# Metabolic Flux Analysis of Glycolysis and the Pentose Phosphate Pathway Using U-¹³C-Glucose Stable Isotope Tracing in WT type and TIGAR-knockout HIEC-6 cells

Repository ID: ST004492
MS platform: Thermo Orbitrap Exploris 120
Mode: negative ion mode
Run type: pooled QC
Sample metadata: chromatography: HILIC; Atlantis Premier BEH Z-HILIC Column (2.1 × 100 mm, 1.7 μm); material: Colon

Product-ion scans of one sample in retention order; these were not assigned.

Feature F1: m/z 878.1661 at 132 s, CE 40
major: [201.0715	202.0788	203.0870]
minor: [202.1031]

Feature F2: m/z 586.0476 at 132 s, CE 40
major: [201.0716	202.0788	203.0870]
moderate: [59.0140]
minor: [299.0216	341.0351]

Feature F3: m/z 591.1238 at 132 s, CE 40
major: [201.0715	202.0788	203.0871]
moderate: [203.0506]
minor: [147.0463	164.0726]

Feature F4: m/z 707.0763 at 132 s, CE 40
major: [201.0719	202.0788	203.0870]
minor: [181.0788	202.9784]

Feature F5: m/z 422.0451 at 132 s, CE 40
major: [201.0717	202.0788	203.0870]
moderate: [119.9056	121.9217	165.9104	210.9610	256.9666	274.9773	280.0131]
minor: [94.9106]

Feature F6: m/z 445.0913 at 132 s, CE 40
major: [201.0717	202.0788	203.0866]
moderate: [84.9469	173.9862	201.9918	222.0076	250.0142]
minor: [191.9966	385.0699]

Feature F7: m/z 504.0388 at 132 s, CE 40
major: [201.0717	202.0788	203.0872]
moderate: [280.0122]
minor: [165.9125	202.9787	250.8110	271.7427]

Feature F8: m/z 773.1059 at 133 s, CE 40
major: [201.0714	202.0788	203.0867]

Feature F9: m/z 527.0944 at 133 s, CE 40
major: [201.0710	202.0788	203.0869]
moderate: [404.0773]
minor: [85.9449	164.0723	446.0843]

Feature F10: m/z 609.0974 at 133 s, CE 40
major: [201.0714	202.0788	203.0868]
moderate: [164.0727]
minor: [202.1027	267.0488	271.9677	396.4048	524.2600]

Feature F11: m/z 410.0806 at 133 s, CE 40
major: [201.0714	202.0788	203.0871]
moderate: [164.0723	246.0747]
minor: [113.8529	147.0465	201.0101	273.1897]

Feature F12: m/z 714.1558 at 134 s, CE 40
major: [201.0715	202.0788	203.0871]
minor: [60.0523]

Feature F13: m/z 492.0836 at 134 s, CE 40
major: [201.0714	202.0788	203.0870]
moderate: [164.0728]
minor: [204.2200	246.0762]

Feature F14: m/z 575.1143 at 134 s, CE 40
major: [201.0721	202.0788	203.0870]
minor: [118.1017	202.9770]

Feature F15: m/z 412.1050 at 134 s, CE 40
major: [201.0712	202.0788	203.0871]
moderate: [371.0990]
minor: [59.0139	201.0295	215.0221	353.0829]

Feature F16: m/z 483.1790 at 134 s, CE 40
major: [201.0716	202.0788	203.0873]
moderate: [85.9450	130.0874	164.0718	189.0217	215.0247	336.1099	352.0869	370.0944]
minor: [147.0452	260.0223	263.2605	313.7808	483.1826]

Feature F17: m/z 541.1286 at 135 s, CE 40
major: [201.0712	202.0788	203.0870]
moderate: [130.0871	202.0558	336.1143]
minor: [57.0728	189.0222	378.1227]

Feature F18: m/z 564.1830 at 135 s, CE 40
major: [201.0720	202.0788	203.0870]
moderate: [164.0717	483.1805]
minor: [130.0871	202.1027	370.0945	420.8223]

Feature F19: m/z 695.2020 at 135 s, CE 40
major: [201.0712	202.0788	203.0870]
moderate: [130.0875	212.0915	317.1035]
minor: [189.0217	283.1648	296.1861	336.1111	378.1201	449.1944]

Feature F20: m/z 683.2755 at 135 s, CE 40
major: [130.0875	201.0711	202.0788	203.0869]
moderate: [189.0205	283.1641	336.1103	449.1935]

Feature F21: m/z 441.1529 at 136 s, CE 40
major: [130.0872	201.0717	202.0788	203.0869]
moderate: [288.0776	359.1505]

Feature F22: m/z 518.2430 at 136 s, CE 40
major: [130.0874	201.0718	202.0788	203.0871	283.1635]
minor: [212.0916]

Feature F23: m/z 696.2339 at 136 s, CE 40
major: [201.0712	202.0788	203.0869]
moderate: [130.0874	189.0207	336.1097	378.1211]
minor: [219.0842	265.0370]

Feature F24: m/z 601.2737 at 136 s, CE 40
major: [130.0874	201.0712	202.0788	203.0867	449.1930]
moderate: [189.0204	336.1104]
minor: [187.0042	202.9784	283.1641	318.1005]

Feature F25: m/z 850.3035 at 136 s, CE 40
major: [201.0718	202.0788	203.0869]
moderate: [130.0874	189.0211	336.1133	449.1928]
minor: [61.9885	192.8913	202.0569	212.0913]

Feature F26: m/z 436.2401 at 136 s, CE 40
major: [130.0874	201.0713	202.0788	203.0867	283.1644]
moderate: [116.9286	175.8619]
minor: [178.9919	222.9822	240.9932]

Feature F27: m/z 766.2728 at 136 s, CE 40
major: [130.0873	201.0715	202.0788	203.0872]
moderate: [189.0214	283.1632	317.1020	449.1986]
minor: [202.9790	336.1131	378.1197	742.2159]

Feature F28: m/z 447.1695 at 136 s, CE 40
major: [130.0875	201.0718	202.0788	203.0871]
moderate: [212.0908	283.1646]
minor: [257.0687]

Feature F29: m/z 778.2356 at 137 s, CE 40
major: [201.0716	202.0788	203.0868]
moderate: [189.0206	202.1025	336.1116]
minor: [53.9183	61.9885	130.0868	449.1979	499.7482	755.7902]

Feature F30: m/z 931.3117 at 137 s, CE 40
major: [201.0716	202.0788	203.0869]
moderate: [130.0874	189.0205	202.9775	336.1086]
minor: [195.9079	391.8479	449.1938	726.1390]

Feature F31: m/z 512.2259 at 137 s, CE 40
major: [130.0875	201.0709	202.0788	203.0867]
moderate: [359.1485	430.2253]

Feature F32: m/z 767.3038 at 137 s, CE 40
major: [130.0873	201.0717	202.0788	203.0870]
moderate: [189.0215	212.0910	283.1646	336.1104	449.1927]
minor: [158.0430	233.2451	260.1204	450.1934	705.3828]

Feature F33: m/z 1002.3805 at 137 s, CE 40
major: [201.0717	202.0788	203.0870]
moderate: [130.0876]
minor: [54.0585	139.9577	203.0521	283.1665	355.2772	449.1957	776.1628]

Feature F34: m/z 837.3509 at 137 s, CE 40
major: [201.0715	202.0788	203.0872]
moderate: [130.0881	283.1662]
minor: [336.1122	367.7316	449.1939]

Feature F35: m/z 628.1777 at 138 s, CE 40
major: [201.0715	202.0788	203.0868]
moderate: [130.0876	202.1026]
minor: [61.9887	189.0206	202.9790	336.1116	449.1896	609.1019]

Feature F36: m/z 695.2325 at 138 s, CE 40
major: [130.0875	201.0712	202.0788	203.0870]
moderate: [212.0919	317.1039	336.1108	378.1227]
minor: [189.0199	283.1666	322.3125	449.1928]

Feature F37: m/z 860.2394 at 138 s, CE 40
major: [201.0716	202.0788	203.0870]
minor: [130.0874	449.1950]

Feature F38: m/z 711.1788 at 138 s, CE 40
major: [201.0712	202.0788	203.0869]
moderate: [130.0879]
minor: [203.0523]

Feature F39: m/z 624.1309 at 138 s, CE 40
major: [201.0713	202.0788	203.0867]
moderate: [130.0874	378.1208]
minor: [59.0139	106.9787	202.9788	501.5245]

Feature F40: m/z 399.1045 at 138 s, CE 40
major: [201.0718	202.0788	203.0869]
moderate: [355.2279]
minor: [311.3800]

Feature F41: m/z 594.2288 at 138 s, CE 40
major: [201.0706	202.0788	203.0869]
moderate: [130.0874	202.0556]
minor: [202.9765	203.0522	359.1486]

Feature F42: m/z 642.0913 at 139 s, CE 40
major: [201.0720	202.0788	203.0868]
minor: [202.1026	431.4449]

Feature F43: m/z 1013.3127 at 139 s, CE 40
major: [201.0716	202.0788	203.0867]
minor: [130.0875]

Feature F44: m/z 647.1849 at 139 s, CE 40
major: [201.0717	202.0788	203.0870]
minor: [206.1783	414.1478	426.2118]

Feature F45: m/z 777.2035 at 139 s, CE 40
major: [201.0717	202.0788	203.0867]
moderate: [130.0875]
minor: [85.9664	193.8321]

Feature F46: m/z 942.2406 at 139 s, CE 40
major: [201.0713	202.0788	203.0870]
minor: [71.9635	79.0212	130.0877	378.1211	550.5292	597.2512	901.7007]

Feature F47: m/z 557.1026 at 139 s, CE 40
major: [201.0715	202.0788	203.0872]
minor: [125.8717	130.0881	384.0477]

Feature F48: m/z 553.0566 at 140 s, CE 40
major: [201.0716	202.0788	203.0868]

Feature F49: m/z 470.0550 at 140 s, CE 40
major: [201.0717	202.0788	203.0869]

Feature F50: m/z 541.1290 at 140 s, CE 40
major: [201.0714	202.0788	203.0869]

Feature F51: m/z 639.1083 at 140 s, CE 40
major: [201.0715	202.0788	203.0872]

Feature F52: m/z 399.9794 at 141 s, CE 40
major: [201.0716	202.0788	203.0868]
moderate: [59.0139]

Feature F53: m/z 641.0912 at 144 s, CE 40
major: [201.0712	202.0788	203.0872]

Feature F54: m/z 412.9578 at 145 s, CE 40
major: [201.0714	202.0788	203.0871]
moderate: [149.9192]
minor: [59.0140	105.9298	203.0474]

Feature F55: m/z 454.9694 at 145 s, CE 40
major: [201.0714	202.0788	203.0867]
moderate: [123.8857	178.9285]
minor: [321.9469]

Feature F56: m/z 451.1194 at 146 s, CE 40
major: [201.0715	202.0788	203.0871	220.9925]
moderate: [91.9136	132.0129	174.9870	276.0350	320.0264]
minor: [117.9171	146.9563	177.0020	219.0828	239.0040]

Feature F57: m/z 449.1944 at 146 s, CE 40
major: [130.0876	189.0209	201.0715	202.0788	203.0869	336.1096]
moderate: [318.1009	449.1931]
minor: [85.9448	132.0128	205.0157	207.0316	215.0252]

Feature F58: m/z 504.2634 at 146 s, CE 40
major: [201.0717	202.0788	203.0869]
moderate: [504.2600]
minor: [202.1030]

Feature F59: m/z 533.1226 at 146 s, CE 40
major: [201.0719	202.0788	203.0869]
moderate: [220.9925	320.0240]
minor: [91.9141	276.0349]

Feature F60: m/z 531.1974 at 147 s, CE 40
major: [201.0710	202.0788	203.0867]
moderate: [130.0874	189.0214	336.1109	449.1939]
minor: [202.1028	378.1203]
